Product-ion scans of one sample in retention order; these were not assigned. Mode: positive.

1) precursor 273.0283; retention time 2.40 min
255.174: 10%; 239.128: 6%; 230.133: 7%; 197.071: 7%; 193.041: 6%; 181.112: 7%; 172.002: 7%; 163.051: 6%; 159.011: 7%; 158.008: 20%; 157.005: 7%; 156.011: 43%; 135.080: 8%; 121.065: 11%; 116.028: 11%; 113.061: 6%; 111.080: 7%; 110.060: 20%; 110.035: 7%; 109.052: 15%; 109.033: 10%; 108.076: 6%; 108.043: 100%; 93.049: 11%; 92.069: 13%; 92.048: 57%; 91.053: 7%; 80.052: 7%

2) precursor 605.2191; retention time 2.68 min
605.222: 100%; 590.197: 5%; 559.992: 5%; 419.127: 5%; 415.133: 5%; 369.197: 5%; 367.113: 5%; 365.077: 6%; 354.215: 5%; 327.142: 6%; 323.143: 6%; 322.137: 5%; 321.129: 15%; 307.147: 7%; 305.129: 5%; 291.155: 5%; 285.023: 8%; 267.041: 5%; 265.141: 6%; 262.101: 5%; 258.080: 5%; 251.120: 6%; 249.114: 9%; 193.088: 5%; 187.089: 5%; 185.114: 5%; 184.070: 5%; 111.915: 5%

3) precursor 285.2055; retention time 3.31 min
185.172: 10%; 184.169: 100%; 128.112: 3%; 127.111: 22%; 109.101: 5%

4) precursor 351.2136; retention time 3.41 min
351.215: 100%; 349.199: 12%; 333.201: 11%; 333.130: 6%; 332.197: 6%; 321.172: 6%; 251.131: 11%; 235.094: 15%; 217.111: 9%; 214.111: 6%; 209.080: 11%; 205.088: 7%; 200.105: 8%; 199.081: 7%; 194.099: 6%; 189.124: 7%; 185.093: 6%; 180.095: 6%; 172.055: 6%; 172.034: 6%; 169.027: 6%; 163.074: 6%; 163.021: 6%; 151.115: 7%; 149.124: 6%; 149.095: 8%; 148.112: 7%; 83.086: 8%

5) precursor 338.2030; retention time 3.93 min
338.199: 100%; 336.187: 22%; 320.198: 18%; 319.186: 59%; 305.174: 27%; 291.161: 27%; 257.252: 24%; 226.072: 27%; 220.119: 26%; 219.102: 25%; 205.153: 24%; 191.112: 33%; 177.099: 25%; 177.023: 22%; 170.050: 22%; 170.015: 31%; 159.116: 28%; 137.062: 32%; 134.105: 25%; 123.118: 28%; 119.086: 26%; 113.042: 18%; 109.067: 27%; 95.106: 26%

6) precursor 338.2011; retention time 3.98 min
338.201: 100%; 319.191: 38%; 294.092: 21%; 292.166: 18%; 277.162: 22%; 263.124: 18%; 257.157: 18%; 252.117: 17%; 250.154: 17%; 236.120: 17%; 199.103: 20%; 182.124: 18%; 168.070: 18%; 167.069: 31%; 164.065: 17%; 163.072: 30%; 151.111: 17%; 149.096: 15%; 145.103: 18%; 137.096: 18%; 123.078: 17%; 119.083: 16%; 115.056: 19%; 107.091: 17%; 106.077: 25%; 103.055: 17%; 101.029: 16%; 91.054: 19%

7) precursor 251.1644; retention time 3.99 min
195.042: 13%; 184.155: 10%; 178.016: 10%; 172.043: 8%; 170.048: 60%; 167.128: 7%; 159.161: 4%; 155.019: 25%; 154.025: 6%; 153.021: 100%; 142.135: 10%; 130.023: 5%; 128.026: 26%; 126.010: 14%; 125.107: 20%; 118.052: 5%; 110.998: 5%; 109.074: 4%; 100.111: 9%; 98.098: 7%; 93.056: 10%; 86.999: 8%

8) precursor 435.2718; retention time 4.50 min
435.271: 100%; 433.321: 4%; 433.257: 18%; 433.137: 3%; 432.242: 3%; 415.241: 4%; 404.379: 3%; 337.199: 5%; 335.235: 4%; 333.208: 4%; 320.192: 5%; 255.050: 4%; 231.131: 4%; 230.169: 4%; 227.129: 4%; 222.105: 4%; 212.091: 4%; 195.105: 4%; 189.113: 3%; 181.086: 6%; 166.095: 4%; 149.095: 6%; 137.043: 4%; 125.095: 4%; 123.074: 4%; 107.089: 3%; 97.065: 4%; 95.047: 4%

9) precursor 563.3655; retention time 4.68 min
563.370: 100%; 561.337: 23%; 560.326: 5%; 547.385: 4%; 547.330: 4%; 505.324: 11%; 447.275: 6%; 436.238: 5%; 401.225: 4%; 371.154: 11%; 363.211: 8%; 341.197: 4%; 339.122: 9%; 323.117: 6%; 320.117: 5%; 307.146: 5%; 293.115: 4%; 287.190: 6%; 262.121: 5%; 251.125: 8%; 249.144: 5%; 219.098: 6%; 189.123: 5%; 189.092: 14%; 177.054: 11%; 167.067: 6%; 158.073: 6%; 97.100: 6%

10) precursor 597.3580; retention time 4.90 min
597.360: 100%; 595.340: 23%; 579.360: 9%; 579.316: 9%; 529.352: 11%; 439.235: 10%; 437.218: 14%; 423.200: 22%; 409.191: 32%; 379.208: 8%; 365.280: 8%; 363.101: 8%; 337.166: 11%; 329.296: 9%; 299.061: 10%; 227.136: 12%; 217.161: 9%; 211.093: 9%; 189.109: 11%; 175.113: 8%; 171.105: 14%; 165.127: 10%; 155.097: 9%; 135.082: 15%; 125.100: 11%; 116.069: 10%; 96.083: 9%; 81.069: 9%

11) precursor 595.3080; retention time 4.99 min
595.307: 100%; 593.331: 20%; 593.271: 9%; 435.200: 13%; 410.223: 9%; 409.222: 12%; 409.182: 9%; 407.201: 25%; 363.179: 11%; 349.163: 8%; 313.125: 12%; 312.129: 15%; 311.125: 40%; 292.890: 8%; 289.185: 8%; 257.165: 12%; 239.124: 8%; 227.127: 12%; 227.101: 8%; 210.083: 22%; 209.123: 10%; 209.076: 44%; 193.120: 9%; 142.938: 19%; 141.096: 11%; 140.104: 9%; 139.078: 8%; 97.102: 11%

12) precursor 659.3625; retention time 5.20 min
657.339: 12%; 624.341: 17%; 472.264: 18%; 471.259: 27%; 453.247: 23%; 415.229: 17%; 399.233: 12%; 398.219: 21%; 397.219: 25%; 379.208: 24%; 315.194: 12%; 301.167: 24%; 245.137: 48%; 230.246: 20%; 229.136: 12%; 228.132: 34%; 227.128: 100%; 191.107: 12%; 189.114: 40%; 185.117: 15%; 181.122: 12%; 167.108: 12%; 163.115: 25%; 153.090: 15%; 139.073: 15%; 125.097: 30%; 123.079: 16%; 97.107: 17%

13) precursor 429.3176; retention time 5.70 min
429.318: 100%; 411.168: 5%; 347.185: 5%; 332.222: 4%; 331.217: 10%; 324.329: 4%; 321.217: 4%; 311.298: 3%; 307.185: 3%; 285.192: 4%; 279.251: 3%; 279.182: 7%; 271.137: 3%; 269.182: 3%; 261.171: 4%; 250.107: 3%; 227.131: 4%; 218.046: 3%; 210.119: 3%; 179.033: 3%; 161.097: 3%; 159.086: 3%; 158.996: 3%; 151.147: 3%; 134.964: 3%; 133.065: 3%; 131.069: 3%; 121.065: 3%

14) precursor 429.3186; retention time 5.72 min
429.318: 100%; 413.195: 2%; 411.168: 10%; 394.160: 2%; 349.717: 2%; 349.234: 3%; 349.185: 2%; 331.219: 5%; 324.856: 2%; 323.207: 3%; 305.202: 4%; 298.146: 2%; 298.122: 2%; 287.188: 7%; 269.173: 2%; 262.181: 2%; 261.174: 2%; 225.157: 2%; 189.785: 2%; 179.989: 2%; 170.049: 2%; 148.117: 2%; 147.069: 2%; 145.007: 2%; 121.102: 3%; 109.105: 2%; 106.073: 2%; 84.997: 2%

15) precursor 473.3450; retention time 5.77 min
473.345: 100%; 411.320: 3%; 398.318: 2%; 327.214: 2%; 301.176: 2%; 281.124: 2%; 278.237: 2%; 260.190: 2%; 241.146: 2%; 240.112: 3%; 220.168: 2%; 215.188: 2%; 207.108: 2%; 201.061: 2%; 185.101: 2%; 173.114: 2%; 167.104: 2%; 164.124: 2%; 162.102: 3%; 161.135: 2%; 159.120: 2%; 147.108: 3%; 121.061: 2%; 112.081: 2%; 109.102: 2%; 107.089: 3%; 95.087: 4%; 91.052: 3%

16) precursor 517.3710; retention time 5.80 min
517.370: 100%; 515.358: 5%; 515.270: 5%; 514.314: 4%; 363.325: 8%; 258.279: 9%; 254.109: 5%; 225.082: 6%; 219.172: 5%; 213.212: 5%; 202.104: 4%; 184.073: 12%; 177.128: 5%; 173.098: 4%; 163.110: 4%; 161.099: 6%; 151.108: 4%; 150.070: 6%; 150.045: 4%; 143.073: 5%; 135.064: 5%; 133.087: 7%; 125.048: 4%; 124.976: 4%; 121.067: 4%; 97.097: 5%; 95.084: 6%; 82.939: 5%

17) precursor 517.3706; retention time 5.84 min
517.369: 100%; 515.243: 5%; 429.146: 5%; 423.337: 6%; 391.720: 6%; 385.228: 5%; 363.716: 6%; 341.260: 5%; 259.282: 6%; 259.230: 5%; 259.172: 5%; 258.282: 7%; 243.210: 5%; 227.200: 10%; 227.131: 6%; 223.157: 5%; 201.147: 5%; 197.079: 5%; 189.085: 5%; 184.075: 33%; 181.120: 6%; 172.102: 5%; 151.100: 9%; 135.115: 5%; 101.063: 7%; 99.081: 6%; 91.052: 6%; 85.100: 5%

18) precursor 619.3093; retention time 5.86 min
619.309: 100%; 616.484: 2%; 558.018: 9%; 540.005: 18%; 500.364: 3%; 499.359: 6%; 477.990: 9%; 475.989: 4%; 457.985: 2%; 455.992: 5%; 455.923: 2%; 416.955: 2%; 415.971: 4%; 413.971: 2%; 395.966: 2%; 393.971: 5%; 371.959: 2%; 352.944: 2%; 351.958: 2%; 332.945: 2%; 331.953: 2%; 309.948: 2%; 274.933: 2%; 227.131: 2%; 153.090: 3%; 133.085: 2%; 125.991: 2%; 125.096: 3%

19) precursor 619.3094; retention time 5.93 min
619.309: 100%; 617.425: 1%; 558.012: 7%; 540.007: 11%; 539.351: 2%; 500.363: 2%; 499.358: 6%; 487.234: 1%; 477.984: 5%; 475.991: 3%; 455.982: 3%; 416.957: 2%; 415.971: 1%; 415.230: 1%; 413.977: 3%; 393.972: 4%; 373.964: 2%; 353.956: 1%; 349.960: 3%; 332.941: 1%; 331.955: 2%; 277.219: 1%; 243.947: 1%; 233.190: 2%; 227.130: 2%; 177.111: 2%; 171.098: 3%; 125.096: 2%

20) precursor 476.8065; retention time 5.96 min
475.274: 98%; 474.352: 31%; 451.232: 58%; 407.205: 66%; 375.200: 19%; 363.178: 56%; 306.151: 17%; 283.175: 20%; 278.220: 20%; 277.097: 17%; 259.115: 17%; 243.125: 17%; 234.196: 26%; 233.190: 100%; 199.094: 31%; 177.111: 22%; 149.098: 25%; 147.081: 36%; 133.084: 50%; 121.064: 84%; 117.094: 18%; 93.071: 33%; 91.052: 19%; 89.058: 22%

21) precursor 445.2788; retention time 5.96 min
437.238: 6%; 408.207: 7%; 407.204: 22%; 391.207: 8%; 331.173: 7%; 277.219: 18%; 259.203: 6%; 246.104: 6%; 233.190: 47%; 191.107: 9%; 177.114: 14%; 166.100: 7%; 165.092: 17%; 150.069: 10%; 147.081: 17%; 136.076: 6%; 135.118: 7%; 135.080: 10%; 133.086: 19%; 122.068: 14%; 121.064: 100%; 119.084: 7%; 119.047: 8%; 103.052: 10%; 93.071: 16%; 91.053: 14%; 89.059: 27%; 87.043: 6%

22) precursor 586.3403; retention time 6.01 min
584.374: 46%; 583.372: 100%; 582.366: 12%; 505.282: 4%

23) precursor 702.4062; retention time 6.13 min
607.431: 7%; 606.427: 34%; 605.424: 100%; 227.200: 4%

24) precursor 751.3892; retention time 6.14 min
751.388: 100%; 749.453: 15%; 748.451: 28%; 747.449: 8%; 705.385: 1%; 652.455: 3%; 651.455: 10%; 650.453: 10%; 649.450: 6%; 632.433: 1%; 631.438: 2%; 467.286: 1%; 455.283: 1%; 421.220: 1%; 303.231: 1%; 257.249: 1%; 233.193: 1%; 221.139: 1%; 184.072: 1%; 177.114: 1%; 133.086: 4%; 89.060: 1%

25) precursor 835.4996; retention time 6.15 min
835.501: 100%; 833.420: 4%; 739.510: 9%; 738.504: 30%; 737.500: 65%; 229.206: 2%; 228.204: 7%; 227.201: 13%

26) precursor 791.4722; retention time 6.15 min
791.475: 85%; 789.398: 5%; 695.481: 10%; 694.478: 37%; 693.475: 100%; 228.203: 5%; 227.202: 9%

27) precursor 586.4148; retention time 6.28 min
584.343: 12%; 535.352: 11%; 525.292: 12%; 427.210: 10%; 399.242: 13%; 397.218: 12%; 381.234: 11%; 310.289: 19%; 309.279: 100%; 300.058: 10%; 291.234: 17%; 286.148: 11%; 255.236: 20%; 227.199: 13%; 227.129: 25%; 227.089: 12%; 225.042: 12%; 213.110: 10%; 209.118: 13%; 189.113: 12%; 177.111: 16%; 171.104: 18%; 160.050: 12%; 133.085: 30%; 121.101: 15%; 109.099: 16%; 93.072: 10%; 79.025: 10%

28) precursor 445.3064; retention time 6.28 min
445.301: 11%; 443.298: 100%; 396.155: 4%; 369.297: 21%; 283.257: 4%; 265.267: 3%; 259.192: 3%; 233.114: 4%; 174.072: 3%; 157.101: 4%; 151.101: 5%; 145.085: 3%; 111.043: 4%

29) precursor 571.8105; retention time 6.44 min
569.384: 23%; 326.652: 19%; 296.217: 18%; 265.162: 19%; 251.131: 20%; 239.146: 19%; 228.026: 24%; 227.201: 20%; 226.038: 31%; 225.044: 33%; 223.064: 57%; 207.104: 24%; 207.031: 22%; 191.071: 19%; 177.114: 36%; 167.055: 27%; 165.055: 26%; 164.081: 22%; 163.083: 24%; 147.046: 100%; 145.073: 27%; 134.093: 25%; 133.085: 42%; 120.055: 32%; 119.053: 47%; 103.023: 23%; 89.059: 37%; 87.046: 26%

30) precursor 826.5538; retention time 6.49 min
826.556: 40%; 824.448: 100%; 823.448: 83%; 559.298: 12%; 515.258: 20%; 471.240: 9%; 435.319: 10%; 429.210: 9%; 428.207: 18%; 427.210: 34%; 424.325: 9%; 398.199: 11%; 325.276: 9%; 317.203: 8%; 313.274: 9%; 297.170: 13%; 291.194: 9%; 283.257: 9%; 273.189: 9%; 255.234: 8%; 245.193: 8%; 242.159: 10%; 226.153: 10%; 219.123: 9%; 203.059: 9%; 190.114: 8%; 177.108: 13%; 133.089: 13%

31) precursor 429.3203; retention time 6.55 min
429.318: 100%; 324.321: 9%; 323.313: 10%; 322.313: 4%; 311.286: 3%; 310.283: 25%; 309.279: 82%; 151.098: 5%; 149.130: 3%; 137.132: 3%; 135.117: 3%; 127.123: 3%; 122.108: 3%; 121.099: 3%; 107.084: 3%; 101.081: 3%; 99.041: 4%; 97.100: 3%; 95.084: 9%; 85.029: 3%; 77.038: 3%

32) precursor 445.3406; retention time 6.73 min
445.337: 11%; 443.334: 100%

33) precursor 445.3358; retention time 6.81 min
445.340: 14%; 443.334: 100%; 309.279: 4%

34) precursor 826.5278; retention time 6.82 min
826.525: 6%; 824.540: 25%; 824.448: 76%; 823.445: 100%; 823.116: 7%; 796.488: 6%; 765.466: 6%; 682.414: 6%; 536.797: 6%; 485.237: 8%; 483.399: 8%; 475.213: 7%; 427.319: 6%; 425.283: 12%; 367.247: 6%; 341.306: 9%; 311.293: 7%; 309.275: 8%; 283.257: 13%; 207.107: 8%; 206.124: 7%; 187.070: 6%; 184.074: 20%; 177.112: 6%; 163.083: 6%; 151.111: 6%; 147.045: 7%; 133.086: 8%

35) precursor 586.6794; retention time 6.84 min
523.275: 19%; 481.260: 21%; 479.245: 17%; 463.252: 14%; 301.055: 19%; 300.065: 16%; 299.062: 72%; 299.022: 13%; 283.174: 46%; 251.081: 18%; 239.149: 22%; 227.129: 20%; 225.046: 24%; 221.138: 34%; 207.101: 19%; 189.091: 16%; 187.111: 14%; 178.117: 19%; 177.112: 85%; 166.089: 26%; 147.050: 15%; 145.067: 24%; 144.077: 16%; 133.086: 100%; 122.064: 13%; 119.052: 18%; 117.090: 16%; 89.060: 48%

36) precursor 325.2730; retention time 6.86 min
187.224: 9%; 186.222: 100%; 184.206: 10%

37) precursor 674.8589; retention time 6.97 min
300.062: 14%; 299.061: 54%; 297.081: 15%; 283.174: 10%; 281.049: 19%; 251.130: 27%; 233.120: 13%; 225.042: 10%; 221.138: 13%; 208.106: 9%; 207.104: 64%; 195.051: 12%; 189.094: 28%; 177.111: 44%; 167.055: 26%; 163.078: 51%; 159.101: 11%; 149.045: 10%; 148.048: 9%; 147.047: 58%; 145.068: 20%; 144.076: 15%; 134.090: 10%; 133.086: 100%; 119.052: 53%; 115.075: 14%; 89.059: 33%

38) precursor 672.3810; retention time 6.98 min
300.062: 13%; 299.063: 48%; 297.082: 14%; 282.052: 9%; 281.051: 22%; 251.130: 32%; 233.120: 11%; 225.042: 9%; 221.139: 17%; 208.108: 10%; 207.104: 59%; 195.050: 15%; 189.094: 25%; 177.112: 48%; 169.034: 9%; 167.056: 21%; 165.058: 11%; 163.078: 47%; 159.101: 11%; 149.044: 10%; 147.046: 66%; 145.068: 27%; 134.089: 10%; 133.085: 100%; 131.072: 10%; 119.052: 58%; 115.075: 14%; 89.059: 45%

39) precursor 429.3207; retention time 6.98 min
325.329: 4%; 324.325: 15%; 312.297: 26%; 311.294: 100%

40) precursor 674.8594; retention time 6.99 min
643.286: 14%; 331.170: 12%; 301.059: 21%; 300.060: 20%; 299.062: 66%; 295.153: 14%; 283.176: 25%; 251.131: 24%; 221.138: 14%; 207.105: 54%; 195.051: 12%; 191.071: 14%; 189.094: 20%; 177.112: 73%; 167.056: 38%; 163.078: 45%; 159.101: 17%; 147.048: 52%; 145.068: 31%; 134.087: 12%; 133.086: 100%; 120.055: 13%; 119.052: 78%; 115.074: 13%; 89.059: 69%

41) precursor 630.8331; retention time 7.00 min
301.060: 18%; 300.063: 34%; 299.062: 72%; 297.081: 15%; 283.176: 18%; 281.049: 19%; 251.133: 26%; 225.044: 17%; 207.104: 70%; 195.050: 24%; 189.094: 18%; 177.112: 56%; 167.054: 30%; 163.078: 45%; 149.044: 16%; 147.047: 72%; 145.067: 27%; 133.086: 100%; 119.052: 74%; 115.074: 16%; 89.059: 66%; 77.004: 17%

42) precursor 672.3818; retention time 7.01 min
669.429: 16%; 526.290: 15%; 419.228: 16%; 375.197: 15%; 356.066: 20%; 355.073: 16%; 309.276: 21%; 300.062: 17%; 299.062: 48%; 297.085: 21%; 251.130: 53%; 224.063: 18%; 221.138: 22%; 208.108: 21%; 207.106: 33%; 205.128: 19%; 189.093: 21%; 177.112: 29%; 169.034: 16%; 167.057: 27%; 163.077: 24%; 159.103: 17%; 147.047: 56%; 145.070: 21%; 138.088: 16%; 133.085: 100%; 119.052: 81%; 89.059: 67%

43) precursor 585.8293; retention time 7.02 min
542.178: 16%; 300.064: 24%; 299.064: 74%; 281.052: 31%; 251.057: 16%; 233.121: 18%; 225.043: 18%; 208.110: 16%; 207.104: 58%; 195.052: 21%; 189.095: 37%; 177.111: 25%; 167.054: 27%; 163.080: 57%; 159.101: 16%; 148.050: 17%; 147.048: 66%; 145.068: 20%; 133.085: 100%; 119.052: 76%; 89.059: 48%

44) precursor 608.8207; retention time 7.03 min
529.403: 18%; 511.178: 14%; 375.203: 14%; 301.060: 14%; 300.064: 21%; 299.063: 70%; 297.082: 14%; 281.052: 19%; 251.131: 23%; 225.042: 18%; 207.104: 67%; 195.050: 18%; 191.075: 18%; 189.093: 22%; 177.113: 33%; 167.056: 38%; 165.058: 19%; 163.078: 49%; 147.047: 65%; 145.067: 20%; 133.085: 100%; 119.052: 74%; 89.059: 61%

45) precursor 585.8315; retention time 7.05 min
301.058: 20%; 300.061: 24%; 299.064: 58%; 283.263: 13%; 283.176: 13%; 281.051: 26%; 251.132: 31%; 225.044: 39%; 208.107: 15%; 207.104: 58%; 195.051: 21%; 189.093: 20%; 177.112: 21%; 177.039: 15%; 169.036: 14%; 167.055: 30%; 165.057: 18%; 163.078: 45%; 149.044: 15%; 147.048: 72%; 145.068: 33%; 133.086: 73%; 119.052: 100%; 115.074: 16%; 89.059: 39%

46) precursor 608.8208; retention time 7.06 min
605.410: 21%; 541.180: 21%; 530.413: 38%; 529.410: 55%; 356.075: 28%; 307.188: 21%; 301.060: 23%; 300.066: 26%; 299.058: 32%; 298.085: 22%; 282.247: 21%; 281.246: 26%; 225.110: 22%; 223.063: 26%; 207.103: 57%; 205.126: 28%; 195.051: 32%; 189.089: 28%; 177.114: 52%; 147.047: 23%; 134.088: 23%; 133.085: 100%; 121.106: 31%; 119.051: 61%; 101.041: 21%; 89.059: 33%

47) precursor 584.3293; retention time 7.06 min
425.257: 23%; 419.225: 21%; 356.075: 23%; 301.063: 50%; 300.063: 30%; 299.061: 100%; 281.050: 26%; 251.131: 84%; 233.119: 26%; 225.041: 41%; 221.142: 21%; 221.063: 21%; 207.104: 64%; 195.050: 30%; 189.095: 28%; 177.113: 38%; 169.035: 31%; 167.056: 35%; 164.083: 22%; 163.079: 47%; 159.099: 26%; 149.046: 29%; 147.046: 48%; 145.072: 29%; 133.085: 85%; 119.051: 93%; 103.022: 25%; 89.057: 66%

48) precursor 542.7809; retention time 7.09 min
539.191: 19%; 467.153: 32%; 299.061: 48%; 287.146: 20%; 227.125: 19%; 225.041: 25%; 223.064: 19%; 207.107: 21%; 195.055: 24%; 190.099: 18%; 189.096: 25%; 177.115: 18%; 167.058: 31%; 164.083: 19%; 163.078: 64%; 147.047: 70%; 133.085: 69%; 120.054: 20%; 119.052: 100%; 89.059: 77%

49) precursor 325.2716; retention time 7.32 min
325.270: 100%; 323.185: 24%; 317.202: 18%; 186.222: 63%; 184.989: 18%; 150.126: 24%; 124.123: 18%; 121.100: 18%; 105.068: 18%

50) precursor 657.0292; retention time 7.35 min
655.324: 13%; 613.356: 14%; 574.440: 17%; 569.305: 17%; 525.292: 13%; 391.197: 12%; 383.206: 13%; 355.071: 15%; 347.252: 12%; 333.161: 12%; 327.205: 13%; 312.296: 14%; 311.294: 21%; 287.144: 20%; 285.018: 16%; 283.175: 24%; 243.123: 14%; 227.128: 19%; 223.065: 13%; 221.136: 22%; 207.107: 16%; 195.128: 12%; 189.112: 15%; 177.112: 46%; 167.056: 16%; 133.086: 100%; 119.054: 14%; 89.060: 20%

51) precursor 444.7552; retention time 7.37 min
425.339: 11%; 398.166: 8%; 389.289: 8%; 339.331: 12%; 333.185: 9%; 325.310: 18%; 312.299: 54%; 311.293: 100%; 311.194: 7%; 245.196: 7%; 239.116: 8%; 191.104: 9%; 188.987: 7%; 185.128: 7%; 171.113: 7%; 159.111: 9%; 157.103: 8%; 139.112: 7%; 133.088: 8%; 132.067: 7%; 125.099: 7%; 123.083: 9%; 119.053: 8%; 103.075: 7%; 101.061: 8%; 81.071: 9%; 81.047: 7%; 76.023: 7%

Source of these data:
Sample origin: Homo sapiens
Instrument: maXis
Run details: time: clinic visit; clinical group: transplant recipients, chronic illness; material: hand skin swab; side: Left; method: reverse phase C18, ESI positive, maXis Impact HD; treatment: immunosuppressant therapy after organ transplant; extract: methanol 100%
Project: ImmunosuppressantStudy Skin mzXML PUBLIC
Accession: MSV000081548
